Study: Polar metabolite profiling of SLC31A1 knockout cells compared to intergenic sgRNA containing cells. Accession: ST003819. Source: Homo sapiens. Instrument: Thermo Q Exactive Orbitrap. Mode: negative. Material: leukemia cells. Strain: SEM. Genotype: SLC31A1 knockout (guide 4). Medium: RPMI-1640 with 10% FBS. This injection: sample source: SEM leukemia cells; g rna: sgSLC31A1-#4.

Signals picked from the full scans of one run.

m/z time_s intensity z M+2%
287.953 728 3.3e5 - -
363.093 728 3.1e5 - -
377.073 728 2.5e5 - -
153.990 728 2.4e5 - -
241.994 728 2.3e5 - -
288.949 729 1.3e6 - -
251.041 729 7.0e5 - -
231.051 729 3.7e5 - -
425.094 729 2.8e5 - -
198.063 729 1.7e5 - -
96.960 730 6.6e5 - -
270.939 730 6.0e5 - -
227.020 730 4.8e5 - -
197.911 730 3.5e5 - -
442.017 730 3.4e5 - -
235.009 730 2.6e5 - -
366.927 730 2.5e5 - -
264.036 730 1.8e5 - -
313.004 732 1.9e6 - -
348.917 732 1.8e5 - -
289.949 732 1.7e5 - -
351.038 733 1.1e6 - -
282.993 733 4.5e5 - -
246.062 733 3.3e5 - -
288.036 733 3.0e5 - -
423.022 733 2.0e5 - -
439.053 733 1.7e5 - -
318.047 734 2.1e6 1 -
96.960 734 1.1e6 - -
380.083 734 8.9e5 1 -
99.009 734 8.3e5 - -
140.983 734 6.9e5 - -
231.015 734 5.8e5 - -
287.004 734 5.1e5 - -
170.994 734 4.1e5 - -
336.094 734 3.2e5 - -
196.025 734 2.8e5 - -
350.042 734 2.7e5 - -
262.057 734 2.5e5 - -
170.010 734 2.4e5 - -
280.039 734 1.8e5 - -
131.035 735 8.2e5 - -
214.036 735 7.7e5 - -
274.057 735 7.6e5 1 -
278.052 735 3.1e5 - -
212.020 735 3.1e5 - -
85.029 736 4.8e5 - -
338.989 736 3.4e5 - -
243.051 736 2.9e5 - -
189.040 736 2.4e5 - -
270.025 736 2.3e5 - -
449.074 736 2.2e5 - -
124.988 736 1.9e5 - -
173.009 737 1.4e6 - -
215.020 737 1.1e6 1 -
198.004 737 8.7e5 - -
396.971 737 2.4e5 - -
379.069 737 1.7e5 - -
272.041 738 1.5e6 1 -
174.041 738 8.3e5 - -
160.061 738 4.2e5 - -
187.025 738 3.7e5 - -
270.010 738 3.5e5 - -
164.983 738 2.3e5 - -
186.005 738 2.2e5 - -
203.020 740 2.2e6 1 -
197.977 740 6.7e5 - -
234.025 740 4.4e5 - -
335.062 740 4.2e5 - -
465.069 740 1.7e5 - -
111.009 741 1.2e6 1 -
247.046 741 3.9e5 - -
184.025 741 3.1e5 - -
294.993 741 3.1e5 - -
90.971 741 2.0e5 - -
481.977 742 9.7e5 - -
313.019 742 3.7e5 - -
251.470 742 2.4e5 - -
75.009 743 8.4e5 - -
263.041 743 7.7e5 - -
259.009 743 2.2e5 - -
265.056 743 1.9e5 - -
228.015 743 1.7e5 - -
271.009 744 2.3e6 1 -
312.008 744 6.0e5 - -
419.064 744 4.0e5 - -
359.062 744 3.0e5 - -
372.971 744 2.2e5 - -
393.048 744 2.1e5 - -
503.946 744 1.8e5 - -
437.038 744 1.7e5 - -
167.994 744 1.7e5 - -
244.046 745 2.2e6 1 -
235.046 745 1.6e6 1 -
311.004 745 9.7e5 - -
507.080 745 8.7e5 1 -
423.078 745 3.0e5 - -
506.083 745 2.5e5 - -
435.059 745 2.0e5 - -
175.025 747 9.6e5 - -
315.036 747 7.7e5 1 -
101.024 747 6.2e5 - -
366.068 747 4.8e5 - -
287.041 747 4.5e5 - -
157.014 747 3.9e5 - -
392.064 747 3.1e5 - -
226.036 747 2.5e5 - -
205.035 748 2.2e6 1 -
267.036 748 5.5e5 - -
353.073 748 4.5e5 - -
388.966 748 3.1e5 - -
329.063 748 2.5e5 - -
375.057 749 6.0e5 - -
183.030 749 2.5e5 - -
389.073 749 1.7e5 - -
310.988 750 7.2e5 - -
277.020 750 6.6e5 - -
108.004 750 4.8e5 - -
148.994 750 3.4e5 - -
110.025 750 3.4e5 - -
128.035 751 1.1e6 - -
393.068 751 4.7e5 - -
302.052 751 3.5e5 - -
387.057 751 2.8e5 - -
125.007 751 2.7e5 - -
348.057 751 2.0e5 - -
453.089 752 7.5e5 1 -
210.005 752 3.1e5 - -
155.035 752 3.1e5 - -
245.030 754 1.5e6 1 -
303.036 754 1.2e6 1 -
153.990 754 4.3e5 - -
297.025 754 3.3e5 - -
255.015 754 2.6e5 - -
269.014 754 1.9e5 - -
300.036 755 4.4e5 - -
289.056 755 2.2e5 - -
154.994 755 2.1e5 - -
323.062 756 4.7e5 - -
259.046 756 2.8e5 - -
198.004 756 2.5e5 - -
417.067 756 2.3e5 - -
435.078 756 2.1e5 - -
314.006 756 1.8e5 - -
384.057 756 1.7e5 - -
279.036 757 1.3e6 - -
390.981 757 5.9e5 1 -
325.041 757 2.9e5 - -
378.068 757 2.0e5 - -
206.031 757 1.9e5 - -
154.014 758 8.4e5 - -
304.079 758 7.6e5 - -
108.004 758 7.0e5 - -
242.031 758 6.0e5 - -
286.068 758 2.6e5 - -
340.031 758 2.5e5 - -
400.052 758 1.8e5 - -
237.025 759 1.7e6 1 -
197.009 759 1.2e6 1 -
410.094 759 5.3e5 - -
285.025 759 5.0e5 - -
107.999 759 4.6e5 - -
409.063 759 2.5e5 - -
369.068 759 2.4e5 - -
465.088 759 2.2e5 - -
477.088 759 1.8e5 - -
421.062 761 6.3e5 - -
229.035 761 3.7e5 - -
122.991 761 3.4e5 - -
198.986 762 8.4e5 - -
177.004 762 6.6e5 - -
180.030 762 3.6e5 - -
286.057 762 2.1e5 - -
386.073 762 1.8e5 - -
198.062 763 5.0e5 - -
156.996 763 2.6e5 - -
396.971 763 2.0e5 - -
204.999 763 1.7e5 - -
268.010 764 8.5e5 - -
135.986 764 5.3e5 - -
224.020 764 4.2e5 - -
297.912 764 3.1e5 - -
204.015 764 2.9e5 - -
198.065 764 2.5e5 - -
447.078 764 1.9e5 - -
360.057 764 1.8e5 - -
230.030 764 1.8e5 - -
330.047 765 1.4e6 - -
197.994 765 9.4e5 - -
378.049 765 7.2e5 - -
273.061 765 4.4e5 - -
377.036 765 2.5e5 - -
377.052 765 2.4e5 - -
416.083 765 2.2e5 - -
274.028 765 1.7e5 - -
197.996 766 1.1e6 - -
321.046 766 7.7e5 - -
108.004 766 7.5e5 - -
154.996 766 5.2e5 - -
199.170 766 1.7e5 - -
